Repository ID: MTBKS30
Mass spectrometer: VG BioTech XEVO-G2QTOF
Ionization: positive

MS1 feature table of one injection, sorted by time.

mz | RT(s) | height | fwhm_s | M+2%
459.213 | 298 | 9.0e2 | 1 | -
825.420 | 298 | 7.4e2 | 1 | -
177.055 | 298 | 4.3e2 | 3 | -
443.307 | 298 | 3.9e2 | 1 | -
453.265 | 298 | 8.3e2 | 1 | -
626.268 | 298 | 6.2e2 | 1 | -
187.062 | 298 | 5.6e2 | 2 | -
455.282 | 298 | 4.3e2 | 1 | -
426.277 | 298 | 3.8e2 | 1 | -
754.320 | 298 | 6.0e2 | 1 | -
440.196 | 298 | 5.1e2 | 1 | -
549.218 | 298 | 5.0e2 | 1 | -
552.238 | 299 | 5.2e2 | 1 | -
792.333 | 299 | 3.7e2 | 1 | -
459.314 | 299 | 9.2e2 | 1 | -
299.237 | 299 | 5.2e2 | 2 | -
826.424 | 299 | 4.7e2 | 3 | -
812.375 | 299 | 4.0e2 | 1 | -
294.630 | 299 | 3.9e2 | 1 | -
576.297 | 299 | 1.1e3 | 2 | -
789.399 | 299 | 5.6e2 | 2 | -
825.432 | 299 | 1.0e3 | 2 | -
455.277 | 299 | 5.1e2 | 1 | -
285.628 | 299 | 4.5e2 | 3 | -
167.070 | 299 | 4.0e2 | 3 | -
812.348 | 299 | 9.4e2 | 2 | -
1466.695 | 299 | 4.9e2 | 2 | 53
807.417 | 299 | 8.3e2 | 3 | -
608.289 | 299 | 5.6e2 | 1 | -
794.352 | 299 | 4.6e2 | 3 | -
627.347 | 299 | 4.4e2 | 2 | -
269.189 | 299 | 4.3e2 | 1 | -
608.281 | 299 | 6.3e2 | 1 | -
533.222 | 299 | 5.7e2 | 3 | -
420.185 | 299 | 1.0e3 | 2 | -
536.238 | 299 | 8.5e2 | 3 | -
109.027 | 299 | 4.2e2 | 4 | -
636.309 | 299 | 3.9e2 | 1 | -
309.221 | 300 | 8.8e2 | 3 | -
127.038 | 300 | 7.1e2 | 3 | -
